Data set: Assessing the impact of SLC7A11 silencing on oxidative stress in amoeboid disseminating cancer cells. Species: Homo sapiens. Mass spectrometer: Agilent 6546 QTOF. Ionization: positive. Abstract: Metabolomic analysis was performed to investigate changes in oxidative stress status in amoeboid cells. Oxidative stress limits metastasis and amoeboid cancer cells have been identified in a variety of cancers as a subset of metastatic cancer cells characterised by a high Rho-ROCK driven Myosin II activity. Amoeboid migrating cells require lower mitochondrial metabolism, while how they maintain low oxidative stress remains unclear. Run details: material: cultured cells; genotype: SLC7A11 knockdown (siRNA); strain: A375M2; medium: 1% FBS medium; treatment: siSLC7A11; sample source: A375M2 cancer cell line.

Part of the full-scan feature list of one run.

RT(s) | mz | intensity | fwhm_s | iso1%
755 | 1277.917 | 2.9e4 | 16 | -
755 | 1278.042 | 2.7e4 | 15 | -
755 | 1135.816 | 2.6e4 | 14 | 116
755 | 1022.636 | 2.3e4 | 16 | -
756 | 1022.535 | 2.8e4 | 13 | -
756 | 1022.434 | 2.6e4 | 17 | -
758 | 1022.336 | 2.2e4 | 14 | -
774 | 385.143 | 5.2e4 | 5 | 16
787 | 460.352 | 4.5e4 | 6 | 25
789 | 355.328 | 1.1e5 | 6 | 25
808 | 346.256 | 2.8e4 | 5 | 22
810 | 287.303 | 1.5e5 | 6 | 21
812 | 357.344 | 2.2e5 | 8 | 26
812 | 328.160 | 1.4e5 | 6 | 19
812 | 375.355 | 3.0e4 | 8 | 20
819 | 485.165 | 4.8e4 | 6 | 24
826 | 333.248 | 2.5e4 | 6 | 23
832 | 266.170 | 3.0e4 | 5 | 16
865 | 242.282 | 3.4e4 | 6 | 22
870 | 359.324 | 3.2e4 | 6 | 29
872 | 648.223 | 7.9e4 | 6 | 35
872 | 608.231 | 2.5e4 | 6 | 32
878 | 368.324 | 9.3e4 | 6 | 34
879 | 496.336 | 2.2e4 | 51 | -
884 | 406.199 | 1.2e5 | 5 | 32
886 | 320.256 | 4.5e4 | 5 | 27
886 | 345.084 | 2.2e4 | 6 | 24
895 | 274.272 | 5.0e4 | 5 | 17
896 | 257.134 | 1.9e5 | 7 | 15
896 | 213.144 | 7.5e4 | 6 | 11
897 | 355.366 | 2.2e5 | 8 | 26
897 | 338.339 | 2.9e4 | 8 | 29
899 | 423.366 | 7.2e4 | 6 | 30
901 | 523.176 | 8.8e4 | 6 | 28
902 | 288.287 | 4.6e4 | 6 | 17
907 | 339.371 | 1.3e6 | 8 | 25
907 | 322.345 | 1.7e5 | 8 | 30
908 | 249.219 | 3.3e4 | 14 | 28
911 | 505.331 | 3.0e4 | 14 | 29
922 | 351.135 | 4.5e4 | 7 | 27
925 | 288.288 | 2.9e4 | 6 | 23
926 | 648.223 | 3.7e4 | 6 | 33
929 | 261.223 | 2.1e4 | 5 | 21
941 | 648.223 | 3.4e5 | 5 | 35
941 | 214.251 | 7.1e4 | 7 | 18
941 | 664.197 | 3.9e4 | 5 | 36
944 | 431.092 | 2.3e4 | 6 | 34
947 | 230.246 | 2.9e4 | 6 | 17
963 | 158.153 | 5.7e4 | 7 | 16
964 | 342.370 | 2.1e4 | 6 | 30
966 | 273.108 | 2.5e4 | 6 | 21
968 | 225.147 | 7.0e4 | 7 | 15
968 | 648.223 | 5.1e4 | 7 | 39
969 | 247.129 | 5.5e4 | 6 | 17
973 | 277.251 | 2.8e4 | 20 | 29
974 | 326.376 | 2.4e4 | 9 | 35
979 | 412.351 | 4.7e4 | 6 | 28
981 | 773.270 | 2.2e4 | 5 | 48
986 | 368.325 | 6.3e4 | 5 | 25
987 | 339.152 | 2.3e4 | 6 | 21
987 | 277.178 | 2.0e4 | 7 | 20
988 | 309.129 | 2.8e4 | 6 | 21
989 | 522.352 | 2.0e4 | 28 | 37
990 | 253.262 | 7.9e4 | 6 | 15
995 | 214.251 | 3.7e4 | 6 | 17
997 | 309.129 | 2.6e4 | 6 | -
1000 | 270.314 | 5.7e4 | 6 | 19
1000 | 482.392 | 2.1e4 | 13 | 35
1001 | 311.144 | 4.8e4 | 11 | 17
1004 | 287.084 | 6.7e4 | 9 | 13
1005 | 339.335 | 3.6e5 | 6 | 25
1010 | 553.385 | 5.5e4 | 37 | 33
1010 | 553.366 | 5.0e4 | 34 | 36
1010 | 340.354 | 2.4e4 | 13 | -
1011 | 537.391 | 2.0e5 | 41 | 37
1012 | 367.207 | 2.0e4 | 6 | 25
1014 | 333.165 | 2.8e5 | 6 | 23
1014 | 311.183 | 4.7e4 | 6 | 22
1014 | 355.147 | 3.6e4 | 6 | 21
1014 | 255.121 | 3.2e4 | 6 | 18
1014 | 237.110 | 2.5e4 | 6 | 17
1014 | 209.116 | 2.0e4 | 6 | 15
1018 | 339.335 | 1.0e7 | 9 | 25
1018 | 270.277 | 1.4e5 | 8 | 21
1018 | 114.090 | 7.4e4 | 8 | 8
1018 | 226.251 | 5.3e4 | 8 | 19
1018 | 321.324 | 3.8e4 | 9 | 23
1018 | 266.282 | 3.3e4 | 8 | 20
1018 | 112.075 | 2.0e4 | 8 | -
1019 | 340.433 | 7.0e4 | 6 | -
1028 | 304.298 | 3.8e6 | 5 | 24
1028 | 212.236 | 1.9e5 | 6 | 17
1028 | 242.283 | 4.4e4 | 7 | 21
1031 | 258.277 | 2.0e4 | 6 | 15
1033 | 319.056 | 2.0e4 | 8 | 15
1035 | 412.318 | 4.9e4 | 5 | -
1038 | 342.371 | 4.2e4 | 4 | 26
1038 | 474.257 | 2.7e4 | 7 | 34
1039 | 437.191 | 1.3e5 | 6 | 33
1039 | 453.164 | 1.1e5 | 5 | 30
1042 | 464.382 | 1.1e5 | 5 | 33
1043 | 434.332 | 2.3e4 | 5 | 40
1044 | 340.355 | 3.9e4 | 5 | 24
1049 | 266.282 | 3.8e4 | 6 | 22
1050 | 323.144 | 4.2e5 | 6 | 17
1050 | 339.118 | 2.6e4 | 6 | 17
1055 | 554.369 | 3.7e4 | 35 | -
1057 | 554.388 | 4.2e4 | 31 | -
1062 | 257.113 | 9.5e4 | 7 | 18
1062 | 399.146 | 2.4e4 | 5 | 31
1064 | 298.345 | 1.3e5 | 6 | 24
1070 | 553.366 | 1.1e5 | 48 | -
1079 | 943.656 | 2.2e4 | 103 | -
1082 | 553.366 | 1.0e5 | 20 | -
1082 | 819.512 | 3.3e4 | 70 | -
1085 | 919.472 | 2.4e4 | 5 | 50
1087 | 516.376 | 5.8e4 | 5 | 34
1088 | 478.319 | 1.1e5 | 5 | 36
1088 | 453.206 | 7.2e4 | 17 | 28
1089 | 435.196 | 4.5e4 | 5 | 25
1093 | 332.329 | 3.0e6 | 5 | 28
1093 | 240.267 | 1.4e5 | 5 | 21
1094 | 402.355 | 8.2e4 | 6 | 29
1097 | 339.110 | 5.4e4 | 6 | 21
1097 | 524.271 | 2.5e4 | 6 | 32
1097 | 167.069 | 2.5e4 | 7 | 15
1097 | 502.289 | 2.1e4 | 6 | 32
1099 | 451.191 | 3.6e4 | 8 | 25
1103 | 312.360 | 4.1e4 | 6 | 22
1105 | 429.237 | 1.5e5 | 81 | 30
1108 | 284.329 | 6.3e4 | 6 | 22
1110 | 301.139 | 5.4e4 | 64 | -
1114 | 326.376 | 5.8e6 | 5 | 24
1114 | 186.220 | 7.5e4 | 5 | 15
1117 | 298.345 | 4.2e4 | 8 | 26
1119 | 413.307 | 8.2e4 | 50 | -
1119 | 806.548 | 2.4e4 | 65 | 24
1120 | 803.595 | 2.4e4 | 9 | -
1121 | 413.264 | 2.3e6 | 69 | 31
1122 | 803.538 | 6.3e5 | 64 | 56
1122 | 927.666 | 2.4e5 | 97 | 58
1122 | 149.022 | 1.9e5 | 62 | -
1122 | 167.033 | 2.7e4 | 61 | 13
1122 | 481.251 | 2.3e4 | 62 | -
1125 | 391.282 | 1.1e5 | 60 | 31
1127 | 279.157 | 2.7e4 | 51 | 23
1129 | 150.026 | 2.2e4 | 56 | -
1131 | 324.360 | 5.7e4 | 9 | 22
1132 | 365.112 | 2.2e4 | 6 | 29
1137 | 371.114 | 4.2e4 | 6 | 34
1137 | 576.265 | 3.5e4 | 6 | 28
1137 | 554.284 | 2.8e4 | 6 | 35
1138 | 360.360 | 1.3e5 | 5 | 32
1140 | 509.232 | 3.5e4 | 6 | 26
1141 | 475.321 | 2.5e4 | 7 | 25
1143 | 430.386 | 9.4e4 | 6 | 31
1144 | 431.295 | 4.9e4 | 7 | 27
1146 | 387.269 | 9.2e4 | 7 | 21
1148 | 343.243 | 6.3e4 | 7 | 24
1148 | 299.217 | 2.8e4 | 7 | 18
1149 | 552.266 | 6.2e4 | 6 | 42
1149 | 530.284 | 5.3e4 | 6 | 29
1149 | 574.248 | 2.5e4 | 6 | 38
1150 | 312.360 | 3.5e4 | 6 | 27
1151 | 400.376 | 3.0e4 | 6 | 30
1155 | 289.152 | 3.1e4 | 6 | 12
1161 | 327.154 | 2.0e5 | 9 | 23
1161 | 351.133 | 3.9e4 | 5 | 25
1165 | 388.386 | 4.2e4 | 8 | 30
1167 | 569.289 | 4.1e4 | 13 | 30
1168 | 578.281 | 3.2e4 | 6 | 39
1168 | 556.300 | 2.8e4 | 6 | 38
1169 | 386.379 | 3.5e5 | 30 | 29
1169 | 359.198 | 6.4e4 | 6 | 23
1169 | 235.168 | 5.4e4 | 6 | 16
1173 | 352.243 | 2.4e4 | 6 | 29
1177 | 561.227 | 6.1e4 | 5 | 34
1177 | 235.131 | 2.4e4 | 7 | 18
1178 | 299.160 | 2.8e5 | 7 | 20
1178 | 221.116 | 1.1e5 | 7 | 16
1178 | 294.204 | 3.3e4 | 7 | 24
1178 | 161.095 | 3.2e4 | 7 | 13
1178 | 340.391 | 3.0e4 | 6 | 25
1179 | 203.105 | 2.1e4 | 7 | 18
1184 | 521.203 | 5.4e4 | 5 | 27
1188 | 421.217 | 3.1e5 | 5 | 25
1190 | 489.207 | 7.1e5 | 6 | 25
1190 | 484.251 | 2.3e4 | 6 | 37
1191 | 365.133 | 3.0e4 | 10 | 23
1192 | 669.413 | 2.1e4 | 5 | -
1195 | 421.229 | 4.9e4 | 5 | -
1195 | 597.234 | 2.0e4 | 5 | -
1196 | 625.389 | 2.6e4 | 5 | -
